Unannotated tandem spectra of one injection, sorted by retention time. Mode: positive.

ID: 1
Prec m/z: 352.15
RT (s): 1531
  214.2043: 65
  249.1211: 89
  253.1607: 70
  276.1963: 74
  279.1953: 67
  289.1291: 64
  290.7241: 133
  292.1646: 87
  305.3695: 117
  306.0069: 78
  307.1620: 142
  308.2313: 86
  315.8434: 96
  320.9824: 104
  324.1247: 196
  333.1769: 144
  334.1542: 1000
  335.0867: 374

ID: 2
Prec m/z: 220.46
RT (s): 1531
  136.0076: 77
  149.1972: 115
  150.0494: 182
  160.0170: 88
  162.9085: 100
  163.9995: 359
  176.1154: 205
  177.2009: 177
  178.0413: 243
  178.9831: 193
  180.0635: 136
  192.1505: 180
  193.0267: 79
  202.0064: 1000
  203.0850: 410
  204.1230: 485
  206.1549: 76
  218.0972: 98

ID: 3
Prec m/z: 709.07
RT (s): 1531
  346.1333: 505
  353.2819: 346
  444.0247: 714
  449.2331: 533
  470.2652: 333
  493.2613: 471
  507.3413: 336
  565.0418: 634
  581.1052: 514
  635.4479: 782
  637.3360: 576
  641.3387: 749
  647.3459: 630
  653.3126: 440
  665.3228: 1000
  673.8774: 349
  690.2353: 808
  692.2637: 892

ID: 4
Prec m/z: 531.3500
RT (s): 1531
  291.0175: 159
  297.2686: 181
  315.3273: 218
  331.0149: 622
  403.3849: 141
  441.4031: 157
  457.4006: 119
  467.0584: 132
  485.1689: 258
  487.3350: 693
  488.7169: 157
  493.0314: 154
  495.1229: 298
  503.2339: 158
  513.1375: 1000
  514.0950: 243
  514.5986: 170
  521.6838: 126

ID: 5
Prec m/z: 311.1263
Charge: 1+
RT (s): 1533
  142.8748: 1000
  229.2618: 24
  237.1905: 39
  251.2155: 46
  253.0415: 22
  255.1988: 28
  265.9699: 32
  267.2009: 44
  275.2761: 50
  279.2845: 39
  283.2068: 50
  293.2027: 222
  294.3499: 23

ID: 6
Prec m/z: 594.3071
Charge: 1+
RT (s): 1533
  277.2165: 254
  305.0889: 259
  319.2910: 221
  400.4154: 203
  419.2808: 364
  421.2283: 249
  427.1429: 281
  500.7059: 265
  512.4011: 278
  513.8574: 319
  529.2282: 204
  531.4514: 212
  533.3060: 375
  535.2537: 554
  540.6393: 208
  550.2797: 422
  576.4523: 403
  577.1724: 1000

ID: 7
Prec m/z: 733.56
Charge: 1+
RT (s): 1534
  332.9583: 274
  339.1583: 356
  349.0756: 446
  435.4530: 330
  444.4004: 290
  445.1194: 840
  457.0648: 527
  509.1622: 539
  578.4081: 334
  617.4019: 1000
  686.9101: 931
  687.7339: 587
  689.3522: 622
  690.0121: 319
  697.4114: 368
  702.5351: 357
  714.8634: 910
  715.7115: 594

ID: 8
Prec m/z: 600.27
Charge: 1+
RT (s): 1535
  242.9925: 21
  311.1171: 1000
  312.0743: 275
  351.9818: 21
  363.3184: 20
  370.2798: 23
  430.9856: 94
  508.3778: 30
  521.2050: 27
  523.3896: 25
  553.2099: 22
  554.2839: 44
  555.2198: 128
  556.4150: 56
  571.5582: 26
  582.1518: 45
  583.0145: 29

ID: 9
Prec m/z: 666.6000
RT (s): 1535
  355.2772: 401
  387.7188: 455
  397.4546: 599
  418.9437: 422
  517.2791: 817
  538.3032: 404
  548.5240: 357
  565.1785: 709
  567.0678: 369
  604.1913: 470
  622.2161: 895
  623.2174: 435
  630.2559: 900
  630.9930: 376
  639.0929: 638
  648.2699: 471
  649.0133: 552
  666.6057: 1000

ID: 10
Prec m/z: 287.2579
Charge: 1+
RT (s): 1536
  219.0832: 35
  227.2074: 31
  230.9711: 24
  237.2324: 99
  243.2483: 28
  245.1031: 26
  255.1028: 1000
  259.1897: 21
  269.0694: 287
  270.2099: 27

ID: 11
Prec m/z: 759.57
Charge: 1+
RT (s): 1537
  348.9162: 531
  359.3492: 469
  407.0655: 641
  458.2173: 429
  471.1031: 415
  497.8695: 599
  547.2969: 920
  599.0543: 656
  603.3234: 871
  613.0180: 473
  659.0580: 442
  677.1458: 471
  680.1539: 642
  697.6592: 778
  701.5967: 523
  715.0958: 448
  716.4708: 908
  741.2723: 1000

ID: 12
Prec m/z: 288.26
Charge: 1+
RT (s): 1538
  176.0609: 67
  180.1043: 66
  186.0376: 63
  188.1798: 75
  212.0215: 79
  217.1042: 129
  228.2024: 144
  229.1347: 291
  232.2566: 131
  242.2112: 142
  242.9887: 178
  244.8993: 80
  246.2368: 183
  256.1193: 763
  259.2571: 118
  260.1501: 196
  270.1367: 1000
  271.1804: 360

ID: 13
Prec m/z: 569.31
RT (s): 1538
  308.3841: 167
  327.2530: 141
  367.2296: 244
  369.3985: 149
  396.0903: 190
  434.9911: 162
  441.3200: 221
  443.0941: 132
  463.7342: 135
  469.3454: 163
  470.3132: 190
  487.1837: 198
  501.3690: 147
  509.3988: 142
  525.0594: 271
  531.3112: 217
  550.9420: 1000
  552.2089: 187

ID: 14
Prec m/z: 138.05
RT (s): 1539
  94.9498: 25
  95.9557: 281
  96.9672: 127
  98.0887: 31
  110.0691: 45
  111.0623: 80
  121.0139: 106
  123.1525: 33
  138.0511: 1000

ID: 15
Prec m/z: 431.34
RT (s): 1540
  259.1151: 42
  289.2100: 54
  311.1717: 65
  313.2725: 43
  321.1787: 41
  333.1642: 40
  335.2450: 54
  371.1226: 107
  373.1646: 48
  383.1630: 46
  385.4079: 71
  387.2487: 109
  388.1077: 59
  395.3131: 106
  404.1269: 86
  408.8191: 42
  413.1875: 1000
  414.1411: 94

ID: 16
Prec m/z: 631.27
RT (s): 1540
  191.1449: 91
  209.0781: 56
  288.8983: 59
  311.1963: 303
  343.0372: 1000
  405.0372: 74
  487.0103: 156
  487.5176: 70
  489.3240: 127
  499.3795: 62
  563.3723: 72
  586.5086: 71
  587.2393: 115
  588.7912: 209
  595.3125: 119
  612.3269: 184
  613.2162: 365
  622.0921: 70

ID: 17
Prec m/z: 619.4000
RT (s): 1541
  321.3295: 212
  339.2369: 148
  379.3083: 126
  416.1736: 180
  419.1726: 455
  473.3483: 131
  477.9717: 131
  540.5389: 155
  544.5513: 185
  553.4858: 175
  559.6222: 286
  564.7339: 307
  573.4498: 200
  575.5787: 398
  576.3199: 392
  590.1279: 242
  601.1171: 1000
  602.3941: 314

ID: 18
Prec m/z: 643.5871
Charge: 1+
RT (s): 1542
  244.2303: 120
  297.0827: 138
  327.1179: 199
  420.3607: 189
  493.0075: 160
  515.3577: 253
  524.3088: 146
  526.5182: 176
  542.2609: 145
  563.6423: 201
  572.5090: 164
  599.3041: 268
  607.7451: 172
  613.3436: 173
  624.5643: 165
  625.1888: 1000
  626.2154: 392
  627.1880: 138

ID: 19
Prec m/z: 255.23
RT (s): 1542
  194.0830: 56
  194.9694: 80
  196.0752: 177
  199.0604: 98
  209.1302: 193
  209.9724: 62
  210.9458: 96
  211.9967: 93
  213.0772: 102
  214.1680: 61
  219.0955: 149
  223.1255: 69
  227.0837: 177
  228.0699: 138
  237.0959: 1000
  238.2001: 111
  240.2404: 77
  241.1035: 55

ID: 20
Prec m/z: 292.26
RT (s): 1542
  147.9619: 39
  162.0255: 32
  193.1297: 55
  206.0745: 35
  219.1512: 1000
  220.1112: 30
  222.1752: 25
  232.2341: 55
  234.2843: 64
  246.0358: 34
  247.1788: 53
  248.2245: 52
  249.2258: 56
  250.2844: 77
  260.9756: 26
  264.2014: 63
  274.1018: 298
  275.0433: 223

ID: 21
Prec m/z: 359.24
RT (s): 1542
  255.2407: 97
  276.2621: 113
  295.1433: 104
  297.0882: 180
  298.6922: 115
  300.1088: 149
  302.2584: 117
  303.0699: 151
  314.2946: 114
  315.1617: 144
  316.3043: 121
  317.1094: 119
  331.2223: 151
  332.2190: 102
  340.2971: 177
  341.1958: 768
  342.1714: 343
  359.2362: 1000

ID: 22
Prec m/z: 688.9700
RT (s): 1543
  343.2632: 193
  346.0131: 185
  354.2955: 276
  391.0142: 203
  437.3933: 227
  498.0619: 327
  573.0695: 182
  598.3751: 241
  608.0591: 363
  609.5526: 239
  629.5267: 223
  631.3160: 221
  642.1859: 489
  643.0509: 288
  644.1011: 360
  662.4324: 181
  670.3422: 397
  671.3918: 1000

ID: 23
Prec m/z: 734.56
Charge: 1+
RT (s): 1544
  251.1427: 218
  276.7226: 181
  357.7961: 235
  444.3908: 205
  446.8681: 181
  454.4695: 313
  479.4079: 296
  480.2928: 248
  512.1734: 187
  568.6678: 212
  579.3178: 250
  607.2792: 181
  612.5787: 232
  654.0421: 270
  671.4759: 238
  676.0593: 241
  698.1780: 207
  716.1483: 1000

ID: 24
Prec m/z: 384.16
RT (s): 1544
  214.1114: 94
  314.3043: 97
  321.1686: 163
  322.2648: 177
  326.2441: 174
  338.3043: 240
  339.8326: 130
  340.3880: 495
  342.2000: 146
  343.3139: 102
  348.2520: 168
  353.2292: 163
  355.4090: 91
  355.9557: 119
  365.2507: 101
  366.1578: 1000
  367.0916: 574
  370.3745: 155

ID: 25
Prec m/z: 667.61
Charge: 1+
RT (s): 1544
  347.3290: 145
  383.1415: 138
  400.2919: 149
  404.1748: 113
  427.2098: 225
  522.4376: 177
  529.4749: 156
  537.3911: 141
  539.4156: 187
  540.2271: 222
  543.3853: 118
  621.1209: 253
  621.9447: 158
  623.4539: 307
  640.5148: 114
  648.9652: 1000
  649.9706: 233
  667.6026: 371

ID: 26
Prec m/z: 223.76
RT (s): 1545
  106.9579: 58
  108.0204: 52
  137.9208: 86
  163.1873: 363
  164.1217: 79
  164.9942: 367
  166.1048: 52
  167.1407: 114
  177.1009: 378
  178.1558: 210
  179.1484: 232
  181.1580: 186
  182.9106: 449
  195.1744: 127
  195.9701: 112
  205.0827: 1000
  206.0641: 669
  206.9477: 192

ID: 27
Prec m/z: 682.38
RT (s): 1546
  319.0274: 289
  377.0960: 193
  383.3960: 226
  409.1990: 234
  435.6987: 332
  467.2841: 218
  521.3484: 390
  563.2298: 283
  636.1756: 459
  637.3299: 339
  638.3034: 342
  645.3320: 191
  646.3370: 631
  647.1484: 223
  654.2349: 731
  663.4341: 575
  664.2164: 535
  665.2078: 1000

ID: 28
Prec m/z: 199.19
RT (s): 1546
  97.0828: 347
  100.0394: 205
  107.0312: 200
  111.8665: 202
  120.9969: 268
  125.1478: 205
  127.0984: 193
  128.9972: 261
  139.0483: 441
  153.0924: 214
  155.0635: 156
  157.1612: 566
  159.1989: 166
  162.9566: 154
  170.9163: 566
  181.1444: 1000
  182.2232: 418
  184.1622: 209

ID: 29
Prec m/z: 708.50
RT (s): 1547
  217.1752: 263
  383.0042: 201
  408.2442: 333
  420.1458: 289
  445.2776: 398
  450.4532: 452
  518.9957: 256
  583.3604: 597
  623.3504: 241
  627.1355: 231
  636.5403: 302
  648.4504: 337
  649.9627: 348
  663.3741: 453
  677.6368: 253
  680.3373: 276
  690.1477: 1000
  691.2402: 631

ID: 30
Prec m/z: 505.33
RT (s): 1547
  255.1852: 109
  261.0760: 122
  303.0424: 100
  329.1721: 134
  341.8446: 105
  359.1845: 175
  362.8580: 181
  385.0899: 149
  431.1664: 131
  435.9791: 106
  442.2419: 102
  446.4494: 136
  448.2985: 109
  459.2331: 229
  461.1227: 714
  476.9928: 119
  487.1709: 1000
  488.0663: 654

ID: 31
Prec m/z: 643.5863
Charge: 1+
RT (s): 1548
  246.2216: 239
  283.3110: 194
  311.9718: 142
  343.0070: 136
  380.9799: 156
  393.4040: 142
  452.9881: 212
  498.3746: 153
  503.4977: 153
  567.6472: 208
  573.1722: 143
  576.0403: 342
  601.2371: 211
  603.1422: 187
  609.2249: 141
  626.1881: 425
  627.0206: 1000
  635.6448: 131

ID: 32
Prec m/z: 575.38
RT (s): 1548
  375.2910: 248
  386.2967: 212
  447.6590: 383
  448.1768: 209
  458.6725: 369
  476.3823: 212
  488.4281: 218
  493.4737: 303
  501.3134: 235
  506.1362: 295
  517.2186: 316
  529.1415: 529
  531.1585: 1000
  539.2090: 364
  547.1913: 520
  548.2921: 300
  557.3050: 738
  558.2347: 270

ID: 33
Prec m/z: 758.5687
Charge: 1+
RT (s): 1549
  365.0847: 321
  399.8686: 315
  415.0051: 185
  431.7215: 450
  437.2590: 310
  487.0404: 465
  503.5250: 454
  541.4147: 259
  578.0782: 222
  600.2297: 745
  601.3010: 1000
  640.4857: 196
  644.2624: 400
  670.3351: 312
  712.0861: 187
  714.4902: 523
  730.2218: 611
  740.3661: 828

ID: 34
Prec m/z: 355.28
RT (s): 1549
  253.1927: 63
  277.0504: 50
  293.1223: 49
  295.1972: 164
  296.2487: 60
  309.1121: 82
  310.0146: 48
  311.1858: 81
  312.2007: 43
  313.1802: 1000
  314.1466: 617
  323.3712: 44
  328.3013: 48
  331.0207: 201
  332.2282: 98
  337.0805: 420
  338.1373: 253
  339.2774: 44

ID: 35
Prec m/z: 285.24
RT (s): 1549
  167.1348: 30
  215.1735: 30
  217.0896: 79
  224.9673: 44
  226.1714: 34
  227.1598: 36
  234.9715: 31
  239.0510: 31
  241.1781: 34
  242.0264: 81
  243.1757: 30
  253.0995: 1000
  255.0925: 32
  256.1001: 63
  257.2595: 62
  267.0637: 320
  268.0947: 149
  270.9312: 185

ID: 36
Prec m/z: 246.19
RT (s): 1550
  125.9900: 87
  136.1346: 114
  173.0292: 147
  173.9128: 81
  176.0305: 93
  186.1450: 142
  187.1129: 163
  187.9020: 141
  189.2064: 115
  202.0849: 303
  203.1505: 224
  204.0670: 219
  215.1617: 191
  216.0172: 174
  218.1896: 335
  228.0079: 1000
  228.9676: 454
  230.9023: 97

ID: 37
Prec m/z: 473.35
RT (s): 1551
  315.1720: 130
  345.1501: 129
  357.1351: 85
  371.1214: 80
  392.0621: 87
  402.1959: 99
  413.3337: 1000
  415.2003: 419
  427.0686: 206
  428.1447: 116
  429.2423: 130
  431.3164: 991
  437.1812: 236
  445.2839: 137
  446.1434: 116
  454.4538: 111
  455.1648: 645
  456.3016: 528

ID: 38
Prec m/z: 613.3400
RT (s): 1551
  230.8162: 206
  290.9814: 295
  380.3825: 217
  427.1567: 217
  469.3565: 268
  481.3250: 211
  485.5299: 502
  507.3045: 308
  510.3187: 222
  541.7193: 374
  558.9761: 282
  569.0530: 1000
  569.6714: 298
  570.5746: 874
  577.1418: 254
  578.0362: 438
  595.4698: 897
  596.3040: 816

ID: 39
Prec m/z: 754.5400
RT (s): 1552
  274.1167: 111
  364.3369: 84
  366.0870: 114
  385.3236: 101
  412.3387: 142
  414.2581: 84
  442.3941: 107
  461.2829: 76
  553.3320: 98
  571.2853: 427
  626.8945: 77
  692.3917: 281
  695.2606: 1000
  726.3769: 100
  735.7958: 93
  736.4521: 190
  737.3669: 119
  754.5491: 97

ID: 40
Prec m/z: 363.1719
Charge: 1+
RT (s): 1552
  220.1276: 119
  236.0390: 192
  251.0179: 1000
  258.0632: 121
  303.1111: 198
  306.1107: 188
  316.1392: 146
  317.2603: 294
  318.2713: 323
  319.1214: 292
  320.0767: 240
  327.0551: 266
  335.0709: 152
  344.3106: 271
  345.0441: 996
  346.1890: 547
  347.0260: 188
  348.1618: 140

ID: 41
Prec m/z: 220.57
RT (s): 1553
  150.0722: 191
  160.1616: 136
  161.1826: 158
  162.0110: 116
  163.0121: 151
  164.0785: 152
  165.1056: 132
  175.9645: 85
  177.1006: 92
  178.0758: 139
  179.1617: 444
  190.0452: 95
  191.1611: 152
  192.0475: 134
  193.1263: 87
  202.0501: 929
  203.1006: 1000
  204.0845: 297

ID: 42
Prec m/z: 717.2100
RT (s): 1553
  307.3533: 513
  419.3425: 463
  484.4227: 421
  498.4907: 477
  553.3229: 552
  560.8139: 429
  597.5340: 697
  609.0959: 803
  613.7678: 390
  618.3976: 694
  638.2361: 643
  640.0849: 435
  643.1580: 472
  649.4142: 484
  658.3570: 1000
  688.6366: 391
  689.4059: 415
  699.1141: 670

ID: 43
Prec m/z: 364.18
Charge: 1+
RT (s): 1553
  189.8138: 98
  233.1095: 113
  248.1893: 167
  252.1425: 142
  303.2133: 131
  304.0411: 103
  305.1739: 112
  318.2271: 314
  319.1343: 282
  320.3405: 185
  321.3828: 116
  327.8362: 109
  336.2085: 97
  337.1237: 103
  345.2741: 348
  346.1243: 1000
  347.1333: 250
  364.1798: 204

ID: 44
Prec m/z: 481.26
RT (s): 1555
  279.2482: 176
  283.1519: 131
  376.7676: 196
  378.3582: 106
  404.3455: 125
  407.2920: 127
  409.2426: 107
  435.1622: 279
  436.1655: 213
  437.4390: 446
  438.1257: 185
  439.3756: 175
  440.2048: 146
  444.9337: 148
  449.2115: 115
  462.2603: 181
  463.1400: 1000
  464.3386: 353

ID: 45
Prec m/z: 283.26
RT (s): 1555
  139.0968: 46
  140.9649: 66
  169.1292: 62
  206.0248: 50
  213.0138: 101
  223.1141: 147
  224.2147: 69
  226.9990: 170
  240.2032: 91
  241.1169: 135
  242.2029: 216
  247.1415: 191
  255.1249: 253
  255.9904: 207
  265.0838: 1000
  266.1273: 162
  267.0082: 123
  268.2486: 66

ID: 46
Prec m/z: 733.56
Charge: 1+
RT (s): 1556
  283.1343: 202
  364.1958: 259
  412.9981: 188
  433.1324: 198
  437.3890: 294
  476.2050: 349
  523.3912: 282
  561.0917: 260
  589.1760: 179
  605.4769: 361
  623.5442: 183
  647.2292: 227
  687.0862: 310
  689.4512: 247
  690.1747: 196
  697.3302: 259
  715.2572: 1000
  716.3698: 343

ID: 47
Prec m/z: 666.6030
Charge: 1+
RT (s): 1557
  355.9432: 238
  397.2629: 258
  491.2758: 229
  507.2423: 304
  524.5316: 225
  539.1591: 527
  539.9889: 317
  543.4664: 223
  563.3097: 232
  579.3241: 271
  584.2912: 256
  602.1304: 278
  608.2174: 275
  621.3558: 458
  623.1880: 627
  629.2477: 344
  648.0757: 1000
  649.3083: 558

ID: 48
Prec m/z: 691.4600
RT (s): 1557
  327.1985: 141
  343.2800: 126
  356.2923: 224
  386.0545: 171
  411.2951: 150
  437.3652: 182
  463.2214: 1000
  471.1350: 134
  473.2206: 143
  484.0677: 140
  525.2429: 191
  563.4663: 162
  603.5145: 200
  623.5997: 141
  645.2650: 313
  655.3152: 182
  673.5557: 383
  674.1998: 327

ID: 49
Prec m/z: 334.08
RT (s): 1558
  259.1732: 87
  272.0060: 163
  287.0883: 98
  288.0966: 205
  290.1004: 207
  292.2901: 106
  301.1326: 95
  305.2634: 95
  306.0595: 236
  315.1534: 343
  316.0524: 1000
  317.1141: 99

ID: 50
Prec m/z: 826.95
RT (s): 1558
  448.1317: 463
  475.1530: 434
  477.2417: 428
  567.0323: 799
  577.1836: 745
  613.1877: 390
  664.6391: 376
  666.3152: 355
  677.2981: 714
  698.2549: 358
  705.6563: 408
  710.2294: 460
  766.2274: 409
  783.1416: 396
  791.3446: 916
  799.3914: 494
  808.3640: 862
  809.2320: 1000

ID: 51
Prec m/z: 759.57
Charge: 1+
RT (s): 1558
  336.1164: 424
  336.9716: 415
  407.1542: 668
  477.0769: 493
  491.2190: 384
  622.8450: 353
  631.3181: 463
  643.9819: 405
  657.3724: 539
  678.3311: 380
  691.5283: 345
  700.2347: 729
  713.2029: 409
  715.3566: 558
  723.2265: 597
  741.0513: 658
  741.5649: 1000
  742.3867: 776

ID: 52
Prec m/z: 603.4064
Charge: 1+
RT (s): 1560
  313.0308: 126
  375.2546: 1000
  376.2246: 122
  408.9815: 108
  442.3083: 134
  445.2172: 112
  473.0899: 108
  490.2714: 107
  529.3919: 146
  541.6317: 107
  544.0721: 222
  544.9936: 121
  545.5166: 133
  559.1468: 246
  561.4287: 258
  567.2080: 148
  585.2045: 260
  586.2315: 307

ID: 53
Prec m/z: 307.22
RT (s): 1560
  162.9281: 119
  178.1540: 63
  204.2055: 63
  209.1539: 70
  247.1547: 97
  247.9850: 97
  249.1599: 91
  261.0512: 123
  262.1290: 156
  265.1068: 94
  266.1837: 66
  271.2176: 123
  274.2841: 94
  279.2693: 133
  280.3401: 82
  288.2650: 152
  289.1055: 1000
  290.1311: 382

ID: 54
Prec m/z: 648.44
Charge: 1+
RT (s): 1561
  315.1975: 185
  412.3874: 156
  419.1770: 804
  478.1351: 160
  505.5610: 171
  521.4351: 164
  545.2054: 190
  549.1921: 306
  558.3213: 144
  567.1685: 237
  586.1770: 369
  602.6514: 229
  604.3893: 308
  605.2227: 331
  616.2972: 173
  630.3364: 1000
  631.1194: 361
  646.9353: 502

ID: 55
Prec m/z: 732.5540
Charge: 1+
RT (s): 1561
  273.8948: 266
  355.3418: 309
  365.1413: 308
  403.4008: 302
  418.1599: 426
  447.9658: 674
  461.2942: 370
  479.0599: 278
  654.2310: 591
  655.6155: 524
  659.2708: 324
  674.1859: 341
  686.0641: 413
  686.8720: 356
  688.8135: 381
  697.4005: 390
  714.1394: 1000
  715.1548: 516

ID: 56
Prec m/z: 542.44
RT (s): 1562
  210.1158: 270
  228.1850: 1000
  269.0316: 229
  297.0961: 348
  315.2358: 315
  408.2249: 161
  414.1983: 216
  454.2177: 221
  462.4895: 138
  484.2208: 383
  496.2341: 177
  497.2748: 152
  498.3359: 361
  499.2705: 196
  501.1123: 137
  506.3554: 195
  524.3014: 403
  525.1407: 754

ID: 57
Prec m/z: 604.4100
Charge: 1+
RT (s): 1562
  375.2585: 1000
  376.2798: 409
  433.3815: 129
  442.1951: 204
  465.7515: 125
  477.4636: 221
  485.2832: 164
  490.0336: 128
  515.4260: 170
  522.0374: 159
  545.3652: 222
  559.1013: 309
  560.3639: 173
  561.0933: 275
  568.3699: 205
  569.3254: 277
  585.9663: 427
  587.1840: 653

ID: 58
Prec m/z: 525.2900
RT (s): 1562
  206.0121: 91
  252.0981: 71
  363.0464: 69
  393.1252: 49
  413.3349: 62
  445.2814: 125
  457.1307: 64
  463.0864: 50
  465.0385: 52
  467.2172: 51
  478.8268: 67
  481.2118: 113
  482.1324: 86
  489.5237: 65
  497.2235: 74
  507.1769: 428
  508.2344: 100
  525.2836: 1000

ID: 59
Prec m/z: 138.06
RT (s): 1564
  55.9660: 14
  82.1177: 24
  83.9626: 12
  95.0272: 11
  95.9409: 217
  97.0833: 7
  110.1044: 37
  111.1367: 32
  120.1140: 47
  121.0434: 112
  138.0585: 1000

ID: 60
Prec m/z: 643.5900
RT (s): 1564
  369.2875: 192
  373.0635: 225
  389.0215: 139
  421.2354: 177
  432.4585: 186
  487.2005: 182
  532.2142: 128
  543.3264: 130
  558.2077: 141
  583.0082: 263
  585.1311: 217
  599.2979: 178
  601.2154: 175
  605.6183: 129
  607.1374: 261
  616.3963: 251
  625.3031: 875
  626.2048: 1000

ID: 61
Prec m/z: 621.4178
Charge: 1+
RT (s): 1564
  273.1988: 203
  342.8681: 131
  369.1945: 111
  399.4482: 114
  475.1920: 150
  493.4316: 126
  501.2325: 177
  506.8147: 131
  549.3615: 122
  559.3517: 140
  563.4507: 206
  575.7305: 112
  577.1981: 220
  578.3923: 353
  580.4536: 152
  592.4009: 152
  603.1298: 1000
  604.0434: 415

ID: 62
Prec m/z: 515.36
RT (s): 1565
  287.0522: 63
  389.2292: 25
  391.2267: 22
  402.1746: 34
  403.3167: 34
  428.0472: 26
  469.2711: 49
  470.1860: 26
  471.2634: 174
  472.2294: 29
  473.2347: 37
  479.2822: 31
  484.1761: 33
  487.2216: 43
  488.3525: 80
  496.4900: 28
  497.1629: 299
  515.3534: 1000

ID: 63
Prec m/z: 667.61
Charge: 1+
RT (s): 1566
  287.1591: 113
  375.3593: 138
  437.2190: 99
  439.2848: 115
  447.2369: 148
  504.3039: 132
  536.3256: 127
  539.2056: 255
  569.2446: 104
  603.2760: 103
  609.2068: 148
  623.3414: 289
  625.3548: 337
  631.2542: 131
  635.1749: 135
  637.3395: 136
  649.3111: 1000
  650.2336: 427

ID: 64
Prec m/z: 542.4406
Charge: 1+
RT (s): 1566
  228.0655: 1000
  229.1917: 495
  269.1484: 260
  315.2170: 300
  316.1012: 225
  423.1360: 167
  471.3193: 173
  481.2327: 342
  485.2670: 188
  489.3111: 217
  496.9546: 151
  499.1896: 145
  499.6898: 161
  500.2922: 194
  506.9164: 178
  515.1039: 169
  525.1412: 930
  526.2568: 587

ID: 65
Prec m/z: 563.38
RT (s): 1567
  272.9060: 219
  307.0970: 216
  374.2779: 337
  389.4291: 185
  419.2311: 326
  429.2535: 259
  483.2690: 254
  491.3748: 186
  501.1869: 219
  503.3315: 216
  505.3675: 306
  519.3647: 446
  521.1782: 405
  527.1340: 860
  533.3168: 199
  535.4581: 290
  545.2085: 1000
  546.0233: 234

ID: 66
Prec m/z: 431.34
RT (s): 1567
  222.2732: 49
  303.0785: 47
  311.2853: 27
  358.3167: 37
  369.1889: 26
  371.3864: 25
  372.1540: 43
  373.3212: 31
  383.9712: 29
  385.2076: 35
  387.2247: 139
  388.2232: 87
  389.3536: 25
  395.2980: 74
  401.3950: 46
  403.2054: 48
  413.2432: 1000
  414.1655: 221

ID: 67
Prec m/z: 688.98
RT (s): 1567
  316.2583: 184
  338.9433: 219
  355.1046: 298
  359.0113: 147
  386.2686: 189
  414.2943: 149
  501.1541: 248
  542.9105: 159
  561.1717: 267
  605.9086: 213
  606.7656: 277
  627.0844: 224
  642.3210: 325
  652.2911: 267
  653.4538: 212
  659.3363: 211
  670.2897: 951
  671.2601: 1000

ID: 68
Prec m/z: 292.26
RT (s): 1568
  175.9807: 39
  190.1257: 54
  206.0652: 63
  219.0823: 1000
  220.1839: 48
  222.2544: 70
  233.0701: 56
  236.0567: 52
  246.2257: 93
  247.1553: 67
  248.2123: 67
  249.0525: 68
  251.1364: 77
  263.2014: 48
  264.2316: 67
  274.2248: 434
  275.0825: 232
  277.0816: 41

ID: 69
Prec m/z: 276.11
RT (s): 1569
  147.1315: 83
  174.1187: 153
  175.0630: 109
  175.9537: 88
  201.8894: 73
  216.1161: 126
  217.1333: 92
  218.2614: 75
  230.1655: 334
  231.2560: 158
  232.2925: 175
  233.1118: 133
  234.2717: 148
  248.0826: 195
  257.2392: 86
  258.1007: 1000
  259.2401: 151
  261.2166: 123

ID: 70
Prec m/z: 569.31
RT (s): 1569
  217.9368: 110
  310.1572: 184
  363.3842: 276
  385.1394: 167
  407.4896: 113
  411.2277: 184
  431.1737: 263
  437.1975: 160
  465.1469: 149
  508.3793: 184
  509.2085: 217
  522.0903: 128
  523.1576: 223
  525.1367: 334
  533.2931: 255
  537.9131: 161
  551.2269: 1000
  552.0998: 407

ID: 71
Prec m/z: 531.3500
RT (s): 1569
  290.9137: 147
  309.1794: 91
  310.3611: 109
  369.2499: 89
  402.9838: 106
  413.2269: 114
  419.1776: 87
  469.2272: 146
  471.3950: 87
  487.2521: 237
  489.4266: 94
  495.4697: 203
  503.5275: 154
  504.3882: 123
  512.1216: 83
  513.1924: 1000
  514.2817: 280
  517.2477: 162

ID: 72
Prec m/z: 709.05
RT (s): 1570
  227.1252: 161
  320.2929: 182
  400.1255: 180
  490.1145: 161
  563.1708: 291
  627.3388: 205
  628.8298: 258
  649.1166: 281
  662.3055: 171
  662.8757: 157
  663.5042: 254
  664.3773: 363
  665.1852: 519
  668.5789: 173
  673.0798: 221
  690.4991: 1000
  691.2638: 595
  699.2653: 203

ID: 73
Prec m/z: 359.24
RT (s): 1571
  226.2124: 57
  258.9152: 63
  272.0652: 56
  273.1063: 88
  274.1574: 59
  299.2997: 160
  300.1629: 130
  313.1370: 124
  314.1660: 103
  315.1143: 194
  315.9381: 97
  317.1304: 56
  323.2698: 79
  331.0775: 209
  340.2807: 122
  341.2536: 668
  342.2572: 472
  359.2386: 1000

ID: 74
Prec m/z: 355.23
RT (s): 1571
  239.2150: 41
  271.1485: 43
  281.1507: 150
  295.1488: 174
  296.0543: 78
  297.2769: 70
  299.2412: 116
  309.1762: 68
  310.1373: 61
  311.1971: 54
  313.1145: 1000
  314.1683: 438
  319.2299: 64
  331.0773: 248
  332.1399: 160
  337.1198: 290
  338.2627: 141
  339.2414: 77

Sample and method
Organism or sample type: Spheciospongia vesparium
Acquired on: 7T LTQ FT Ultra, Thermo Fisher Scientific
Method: reverse phase LC, positive ESI, FT-ICR
Treatment: exhalent seawater
Setting: near-shore hard bottom reef
Material: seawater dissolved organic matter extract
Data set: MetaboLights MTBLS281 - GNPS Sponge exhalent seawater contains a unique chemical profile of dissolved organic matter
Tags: Coral reef sea water
MassIVE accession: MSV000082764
